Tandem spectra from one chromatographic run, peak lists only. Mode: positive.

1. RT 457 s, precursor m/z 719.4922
- DOMINANT: 719.4929
- MINOR: 661.4838
- TRACE: 115.0742 / 117.0888 / 662.4927 / 663.4910 / 715.9499 / 716.4610 / 716.5494 / 716.9637 / 717.4665 / 717.4992

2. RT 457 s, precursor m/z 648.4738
- DOMINANT: 175.1316
- MAJOR: 87.0416 / 108.0841 / 117.0889 / 137.1046 / 166.1266 / 204.1546 / 233.1751 / 262.1959
- MINOR: 99.0774 / 115.0719 / 157.1211 / 195.1503 / 291.2183 / 291.7174 / 367.2685 / 425.3124
- TRACE: 118.0937 / 146.1102 / 309.2257 / 311.2974 / 541.3965

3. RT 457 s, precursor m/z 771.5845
- DOMINANT: 771.5846
- MAJOR: 133.0842
- MINOR: 89.0577 / 117.0881 / 177.1126 / 309.1912 / 313.3102 / 357.3362 / 547.3290
- TRACE: 85.0990 / 87.0418 / 99.1149 / 161.1210 / 205.1411 / 219.1149 / 221.1374 / 222.1435 / 441.2742 / 548.3360 / 728.5620 / 739.4732 / 769.4913

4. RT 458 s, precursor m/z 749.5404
- DOMINANT: 749.5402
- TRACE: 746.5844

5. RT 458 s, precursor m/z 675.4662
- DOMINANT: 675.4658
- MINOR: 617.4600
- TRACE: 233.1772 / 618.4629 / 671.4567 / 671.9558 / 672.4431 / 672.9605 / 673.4587 / 673.4885

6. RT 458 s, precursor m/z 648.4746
- DOMINANT: 117.0889 / 175.1318 / 204.1539
- MAJOR: 108.0833 / 137.1060 / 166.1268 / 233.1750 / 291.2165
- MINOR: 87.0419 / 99.0781 / 101.0935 / 115.0724 / 157.1202 / 195.1488 / 262.1951 / 311.2943 / 367.2641 / 425.3124
- TRACE: 79.0610 / 176.1370 / 291.7185 / 349.2595

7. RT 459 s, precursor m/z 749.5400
- DOMINANT: 749.5396

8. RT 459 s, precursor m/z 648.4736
- DOMINANT: 108.0838 / 117.0891 / 175.1320 / 204.1529 / 233.1742
- MAJOR: 137.1048 / 166.1260 / 195.1468 / 262.1959 / 291.2172
- MINOR: 87.0424 / 99.0765 / 101.0944 / 115.0745 / 146.1085 / 157.1228 / 309.2252 / 367.2665
- TRACE: 159.1378 / 234.1826 / 349.2569 / 425.3149

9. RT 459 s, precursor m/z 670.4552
- DOMINANT: 670.4552
- TRACE: 81.0293 / 101.0923 / 108.0842 / 115.0731 / 117.0891 / 137.1051 / 157.1225 / 166.1264 / 175.1312 / 186.1217 / 204.1550 / 233.1739 / 244.1647 / 262.1955 / 273.1848 / 291.2138 / 617.4568 / 621.4185 / 667.4559 / 667.9723 / 668.4749

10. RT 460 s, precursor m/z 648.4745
- DOMINANT: 108.0836 / 117.0893 / 175.1316
- MAJOR: 99.0782 / 137.1052 / 166.1268 / 204.1539 / 233.1736 / 262.1962
- MINOR: 79.0628 / 87.0413 / 101.0943 / 115.0743 / 157.1212 / 195.1454 / 231.1607 / 291.2151 / 320.2387
- TRACE: 118.0928 / 253.1890 / 349.2567 / 425.3089

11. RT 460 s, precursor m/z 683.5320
- DOMINANT: 683.5312
- MAJOR: 89.0571 / 133.0839 / 177.1126 / 313.3081
- MINOR: 85.0973 / 115.0725 / 117.0884 / 185.1164 / 214.1342 / 221.1351 / 265.1679 / 309.1911 / 357.3362 / 459.2791 / 679.9492 / 680.4424
- TRACE: 87.0421 / 179.1139 / 186.1216 / 503.3186 / 681.4602

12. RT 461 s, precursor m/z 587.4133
- DOMINANT: 587.4138
- TRACE: 89.0574 / 108.0857 / 161.1310 / 312.2940 / 529.4105 / 530.4081 / 558.0127 / 583.8715 / 584.3749 / 584.8794 / 585.3888 / 585.4393

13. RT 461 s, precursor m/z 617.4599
- DOMINANT: 617.4604
- TRACE: 393.9680 / 540.0063

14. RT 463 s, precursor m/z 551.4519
- DOMINANT: 133.0843 / 551.4534
- MAJOR: 89.0570 / 177.1129 / 327.2005
- MINOR: 221.1385 / 313.3099 / 357.3354
- TRACE: 85.0993 / 97.0976 / 99.1138 / 117.0872 / 134.0866 / 178.1147 / 225.2559 / 239.1461 / 269.2811 / 283.1707 / 314.3140 / 328.2091 / 329.1990 / 463.3958

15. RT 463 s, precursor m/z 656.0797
- DOMINANT: 656.0794
- MINOR: 654.4247
- TRACE: 85.0991 / 89.0562 / 99.0767 / 115.0728 / 117.0884 / 133.0838 / 141.1617 / 144.0742 / 175.1324 / 177.1128 / 185.1146 / 186.1223 / 210.1168 / 214.1394 / 243.1582 / 272.1768 / 387.2284 / 445.2764 / 503.3129 / 561.3594

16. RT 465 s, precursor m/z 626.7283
- DOMINANT: 626.7266
- MINOR: 625.0748
- TRACE: 89.0575 / 133.0846 / 144.0762 / 166.0889 / 177.1101 / 188.1034 / 210.1154 / 221.1355 / 232.1282 / 254.1426 / 276.1544 / 336.2565 / 349.2401 / 535.3054 / 541.0048 / 619.3911 / 619.7280 / 623.0305 / 623.4151 / 624.0295

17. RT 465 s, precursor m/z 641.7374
- DOMINANT: 641.7349
- MINOR: 639.7510 / 640.0861
- TRACE: 89.0563 / 117.0909 / 133.0840 / 144.0737 / 166.0907 / 177.1101 / 210.1159 / 232.1320 / 279.8192 / 283.1683 / 314.2491 / 469.3500 / 619.7371 / 620.0671 / 626.7320 / 634.0629 / 634.4139 / 639.4138 / 639.4878

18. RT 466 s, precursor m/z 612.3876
- DOMINANT: 612.3845
- TRACE: 85.0982 / 89.0579 / 117.0874 / 133.0839 / 141.1615 / 144.0751 / 166.0886 / 177.1139 / 188.1011 / 210.1152 / 232.1280 / 254.1418 / 276.1582 / 358.2691 / 520.9603 / 604.7292 / 605.0610 / 605.3853 / 610.0448 / 610.3963 / 610.7303

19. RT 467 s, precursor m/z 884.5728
- DOMINANT: 884.5711
- MINOR: 882.5932
- TRACE: 89.0572 / 117.0891 / 133.0843 / 177.1116 / 199.1255 / 221.1380 / 265.1645 / 421.2411 / 453.3328 / 852.0676 / 873.5770 / 874.0823 / 880.5486 / 880.6133 / 881.5536 / 882.0930

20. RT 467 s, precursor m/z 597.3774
- DOMINANT: 597.3751
- TRACE: 85.1027 / 89.0570 / 124.0781 / 133.0846 / 144.0760 / 166.0889 / 177.1108 / 188.1021 / 210.1157 / 232.1266 / 254.1393 / 276.1549 / 298.1664 / 349.2357 / 358.7666 / 377.2105 / 505.9535 / 590.0507 / 590.3870 / 595.3674 / 595.7283

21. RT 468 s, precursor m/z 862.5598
- DOMINANT: 862.5575
- MINOR: 860.0775 / 860.5795
- TRACE: 89.0577 / 133.0859 / 144.0768 / 177.1147 / 199.1265 / 221.1366 / 829.5519 / 851.5775 / 852.0646 / 858.6156 / 859.0966 / 859.5705

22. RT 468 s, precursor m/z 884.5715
- DOMINANT: 884.5715
- MINOR: 882.0904 / 882.5952
- TRACE: 83.0808 / 87.0434 / 89.0578 / 124.0778 / 133.0843 / 144.0767 / 166.0861 / 177.1129 / 333.1871 / 377.2155 / 421.2402 / 595.3516 / 851.5713 / 852.5603 / 853.0714 / 862.5601 / 880.5387 / 880.6157 / 881.6035

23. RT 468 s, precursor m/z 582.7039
- DOMINANT: 582.7014
- TRACE: 85.0990 / 89.0577 / 102.0652 / 133.0848 / 144.0741 / 146.0940 / 166.0883 / 177.1138 / 188.1010 / 210.1137 / 221.1366 / 232.1289 / 254.1432 / 279.8235 / 309.1725 / 314.2463 / 358.2718 / 575.3693 / 575.7055 / 580.6979 / 581.0420

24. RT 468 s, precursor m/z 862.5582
- DOMINANT: 862.5585
- MINOR: 860.0822 / 860.5795
- TRACE: 89.0565 / 117.0910 / 133.0845 / 166.0882 / 177.1101 / 341.3410 / 441.3546 / 829.5533 / 830.0656 / 852.5898 / 859.5628 / 859.6381

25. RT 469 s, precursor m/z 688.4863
- DOMINANT: 186.1236 / 215.1443
- MAJOR: 117.0891 / 157.1014 / 175.1319 / 233.1734 / 244.1654 / 273.1866 / 389.2523 / 447.2913 / 505.3361 / 563.3770
- MINOR: 81.0281 / 99.0791 / 101.0941 / 115.0742 / 157.1203 / 302.2075 / 331.2254 / 621.4193 / 622.4218 / 679.4592

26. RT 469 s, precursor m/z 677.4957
- DOMINANT: 117.0891 / 137.1052 / 175.1322 / 233.1738
- MAJOR: 108.0839 / 166.1265 / 204.1533 / 262.1960 / 291.2160
- MINOR: 87.0413 / 99.0785 / 101.0947 / 115.0735 / 157.1209 / 195.1476 / 367.2679 / 425.3093 / 483.3512
- TRACE: 176.1365 / 320.2355 / 349.2578 / 675.4603

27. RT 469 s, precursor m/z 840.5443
- DOMINANT: 840.5446
- MINOR: 838.0671 / 838.5671
- TRACE: 89.0572 / 133.0847 / 177.1141 / 221.1394 / 807.5379 / 808.0447 / 808.5436 / 829.5502 / 836.5859 / 837.5746

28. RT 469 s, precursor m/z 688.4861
- DOMINANT: 186.1230
- MAJOR: 117.0894 / 175.1312 / 215.1443 / 244.1646 / 273.1879 / 302.2057 / 389.2495 / 447.2906 / 505.3347 / 563.3759 / 621.4222
- MINOR: 81.0280 / 99.0787 / 115.0739 / 157.1031 / 233.1738 / 302.7075 / 331.2217 / 506.3381 / 622.4256 / 679.4620

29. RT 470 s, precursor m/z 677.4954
- DOMINANT: 117.0893 / 175.1310 / 233.1742
- MAJOR: 87.0410 / 108.0829 / 137.1051 / 166.1271 / 204.1532 / 262.1931
- MINOR: 99.0784 / 101.0941 / 115.0740 / 157.1202 / 195.1468 / 291.2157 / 349.2594 / 367.2709 / 675.4692
- TRACE: 118.0938 / 234.1800 / 425.3091 / 483.3513

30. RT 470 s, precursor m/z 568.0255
- DOMINANT: 568.0243
- TRACE: 85.0992 / 89.0578 / 102.0665 / 117.0890 / 133.0849 / 141.1634 / 144.0749 / 166.0881 / 177.1124 / 188.1002 / 199.2048 / 221.1349 / 232.1281 / 323.8438 / 358.2685 / 377.2099 / 421.2417 / 560.6960 / 561.0341 / 566.0131 / 566.3734
